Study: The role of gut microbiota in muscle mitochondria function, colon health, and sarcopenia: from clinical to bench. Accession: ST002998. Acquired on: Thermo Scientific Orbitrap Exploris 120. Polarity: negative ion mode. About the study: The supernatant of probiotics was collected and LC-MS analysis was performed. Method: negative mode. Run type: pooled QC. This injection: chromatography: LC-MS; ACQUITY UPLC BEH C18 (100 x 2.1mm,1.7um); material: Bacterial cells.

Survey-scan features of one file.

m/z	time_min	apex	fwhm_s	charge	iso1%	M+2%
168.0	4.28	1.0e5	3	-	-	-
493.2	4.28	8.7e4	11	-	-	-
278.1	4.28	8.0e4	10	-	-	-
198.1	4.28	7.7e4	6	-	-	-
618.3	4.29	2.1e6	3	1	34	10
341.1	4.29	6.2e5	3	-	-	-
273.1	4.29	6.1e5	4	-	-	-
308.6	4.29	5.6e5	3	-	-	-
401.1	4.29	5.3e5	3	-	-	-
287.1	4.29	5.1e5	5	-	-	-
325.5	4.29	3.6e5	4	-	-	-
219.1	4.29	3.5e5	5	-	-	-
652.1	4.29	2.9e5	4	-	-	-
865.4	4.29	2.6e5	3	1	47	-
524.2	4.29	1.7e5	3	-	-	-
309.1	4.29	1.7e5	7	-	-	-
608.8	4.29	1.6e5	4	-	-	-
483.1	4.29	1.5e5	6	-	-	-
400.2	4.29	1.4e5	3	-	-	-
561.2	4.29	1.4e5	7	-	-	-
329.1	4.29	1.3e5	4	-	-	-
401.7	4.29	8.7e4	4	-	-	-
441.7	4.30	2.3e6	3	1	14	-
442.2	4.30	9.1e5	3	-	-	-
545.2	4.30	8.4e5	3	1	23	-
884.4	4.30	7.1e5	3	1	45	-
199.0	4.30	6.5e5	3	-	-	-
306.1	4.30	6.3e5	3	-	-	-
599.3	4.30	5.7e5	3	1	21	-
257.1	4.30	5.5e5	3	-	-	-
403.6	4.30	5.5e5	3	-	-	-
616.3	4.30	4.7e5	3	-	-	-
808.3	4.30	4.4e5	3	-	-	-
501.2	4.30	4.4e5	6	-	-	-
599.8	4.30	4.0e5	3	-	-	-
345.1	4.30	3.6e5	4	-	-	-
372.1	4.30	2.5e5	6	-	-	-
242.1	4.30	2.3e5	3	-	-	-
741.4	4.30	1.7e5	3	-	-	-
707.3	4.30	1.5e5	4	1	37	-
338.1	4.30	1.2e5	4	-	-	-
851.4	4.30	1.2e5	8	-	-	-
675.3	4.30	1.2e5	3	1	38	-
522.2	4.30	9.5e4	5	-	-	-
400.7	4.30	9.1e4	3	-	-	-
540.2	4.30	7.9e4	3	-	-	-
644.3	4.30	7.9e4	3	-	-	-
531.2	4.31	2.2e6	3	1	25	-
567.3	4.31	1.6e6	3	-	-	-
292.1	4.31	1.2e6	3	1	8	-
354.1	4.31	7.9e5	3	1	10	-
293.0	4.31	5.5e5	3	-	-	-
255.2	4.31	5.4e5	9	-	-	-
233.0	4.31	3.8e5	4	-	-	-
374.1	4.31	3.0e5	3	-	-	-
489.1	4.31	2.8e5	4	-	-	-
446.1	4.31	2.8e5	4	-	-	-
370.2	4.31	2.5e5	3	-	-	-
720.3	4.31	2.3e5	3	1	38	29
473.2	4.31	2.1e5	5	-	-	-
602.2	4.31	2.0e5	3	1	34	-
637.3	4.31	2.0e5	3	-	-	-
682.3	4.31	1.9e5	3	1	48	-
647.3	4.31	1.8e5	3	-	-	-
625.2	4.31	1.7e5	3	-	-	-
359.7	4.31	1.7e5	3	-	-	-
349.1	4.31	1.6e5	5	-	-	-
936.4	4.31	1.5e5	3	-	-	-
682.8	4.31	1.2e5	4	-	-	-
467.7	4.31	1.1e5	5	-	-	-
1134.5	4.31	9.4e4	3	-	-	-
212.0	4.31	7.4e4	3	-	-	-
459.1	4.32	6.7e5	3	-	-	-
187.0	4.32	6.2e5	3	-	-	-
1094.5	4.32	5.7e5	3	-	-	-
376.1	4.32	5.4e5	3	-	-	-
736.3	4.32	3.4e5	3	1	39	-
330.1	4.32	3.3e5	6	-	-	-
856.4	4.32	3.0e5	3	-	-	-
367.6	4.32	2.6e5	3	-	-	-
512.7	4.32	2.4e5	3	-	-	-
624.2	4.32	2.0e5	3	-	-	-
749.4	4.32	1.9e5	3	-	-	-
513.2	4.32	1.3e5	4	-	-	-
726.3	4.32	1.1e5	3	-	-	-
468.2	4.32	9.7e4	3	-	-	-
611.2	4.32	8.7e4	3	-	-	-
261.1	4.33	2.1e6	3	-	-	-
346.1	4.33	1.8e6	3	-	-	-
604.2	4.33	1.5e6	3	1	28	10
243.1	4.33	1.4e6	3	-	-	-
476.2	4.33	1.1e6	3	-	-	-
279.0	4.33	9.4e5	3	-	-	-
301.6	4.33	5.9e5	3	-	-	-
457.5	4.33	5.7e5	3	-	-	-
125.0	4.33	5.4e5	3	-	-	-
348.1	4.33	3.8e5	3	-	-	-
204.0	4.33	3.5e5	2	-	-	-
557.2	4.33	3.2e5	3	-	-	-
248.0	4.33	3.2e5	3	-	-	-
332.1	4.33	3.0e5	5	-	-	-
235.0	4.33	2.8e5	4	-	-	-
629.3	4.33	2.8e5	4	-	-	-
514.2	4.33	2.8e5	3	1	49	-
265.1	4.33	2.1e5	6	-	-	-
792.3	4.33	1.9e5	5	-	-	-
582.2	4.33	1.7e5	4	-	-	-
121.0	4.33	1.6e5	27	-	-	-
487.2	4.33	1.5e5	6	-	-	-
841.9	4.33	1.4e5	3	-	-	-
489.2	4.33	1.4e5	4	-	-	-
539.7	4.33	8.5e4	4	-	-	-
189.0	4.34	1.7e6	3	-	-	-
691.2	4.34	6.9e5	3	1	32	-
779.9	4.34	6.8e5	3	1	36	-
430.2	4.34	6.4e5	3	-	-	-
780.4	4.34	5.1e5	4	-	-	-
378.2	4.34	3.9e5	5	-	-	-
618.8	4.34	1.8e5	3	-	-	-
384.7	4.34	1.6e5	3	-	-	-
374.7	4.34	1.3e5	3	-	-	-
274.1	4.35	2.5e6	3	-	-	-
295.0	4.35	8.8e5	3	-	-	-
433.2	4.35	7.0e5	3	-	-	-
477.5	4.35	4.7e5	4	-	-	-
117.0	4.35	3.5e5	5	-	-	-
283.3	4.35	3.2e5	50	-	-	-
460.2	4.35	2.8e5	3	-	-	-
563.2	4.35	2.4e5	8	-	-	-
217.0	4.36	1.2e6	3	-	-	-
746.4	4.36	1.0e6	2	-	-	-
314.0	4.36	8.0e5	3	-	-	-
629.1	4.36	7.5e5	2	-	-	-
258.1	4.36	3.4e5	3	-	-	-
169.0	4.38	2.0e6	5	-	-	-
85.0	4.38	1.9e6	5	-	-	-
131.0	4.38	1.3e6	5	-	-	-
201.0	4.38	1.2e6	5	-	-	-
155.0	4.38	5.3e5	5	-	-	-
503.1	4.38	4.9e5	5	-	-	-
216.0	4.38	2.8e5	5	-	-	-
728.9	4.38	1.6e5	3	-	-	-
245.1	4.39	9.9e5	4	-	-	-
161.0	4.39	9.7e5	36	-	-	-
359.2	4.39	8.0e5	3	-	-	-
311.0	4.39	6.3e5	3	-	-	-
412.9	4.39	5.5e5	3	-	-	-
470.9	4.39	5.3e5	4	-	-	-
318.1	4.39	4.6e5	5	-	-	-
241.1	4.39	4.2e5	4	-	-	-
495.7	4.39	3.5e5	3	-	-	-
507.0	4.39	3.1e5	7	-	-	-
213.0	4.39	3.0e5	5	-	-	-
229.0	4.39	2.1e5	7	-	-	-
651.1	4.39	2.1e5	4	-	-	-
645.2	4.40	8.2e5	3	-	-	-
202.1	4.40	8.1e5	5	-	-	-
317.1	4.40	4.9e5	6	-	-	-
282.1	4.40	3.2e5	5	-	-	-
457.1	4.40	2.4e5	3	-	-	-
296.0	4.41	1.4e6	5	-	-	-
292.9	4.41	6.3e5	5	-	-	-
475.7	4.41	6.2e5	3	-	-	-
289.0	4.41	2.9e5	3	-	-	-
680.3	4.41	2.0e5	3	-	-	-
444.1	4.41	1.7e5	5	-	-	-
597.2	4.42	7.8e5	3	-	-	-
158.9	4.42	4.4e5	4	-	-	-
402.2	4.42	4.3e5	3	-	-	-
591.1	4.42	3.1e5	3	-	-	-
691.1	4.42	2.3e5	3	-	-	-
313.5	4.42	2.2e5	4	-	-	-
672.2	4.43	5.0e5	3	-	-	-
816.3	4.43	4.1e5	3	-	-	-
408.2	4.43	3.7e5	6	-	-	-
308.1	4.43	2.2e5	3	-	-	-
304.1	4.43	1.9e5	3	-	-	-
327.2	4.43	1.6e5	5	-	-	-
770.2	4.43	1.6e5	4	-	-	-
174.9	4.44	7.6e5	9	-	-	-
335.2	4.44	7.3e5	9	-	-	-
730.8	4.44	6.5e5	2	-	-	-
335.6	4.44	5.0e5	3	-	-	-
596.2	4.44	4.5e5	3	-	-	-
628.1	4.44	4.3e5	5	-	-	-
477.1	4.44	3.8e5	3	-	-	-
660.8	4.44	3.5e5	5	-	-	-
604.2	4.44	3.2e5	4	-	-	-
661.3	4.44	3.0e5	9	-	-	-
331.2	4.44	2.8e5	7	-	-	-
816.8	4.44	2.5e5	3	-	-	-
128.0	4.44	2.1e5	3	-	-	-
860.4	4.44	2.0e5	5	-	-	-
259.1	4.44	1.3e5	3	-	-	-
547.7	4.45	1.9e6	3	-	-	-
389.1	4.45	8.8e5	3	-	-	-
429.7	4.45	6.5e5	3	-	-	-
637.3	4.45	4.8e5	3	-	-	-
333.1	4.45	4.1e5	3	-	-	-
637.8	4.45	3.5e5	3	-	-	-
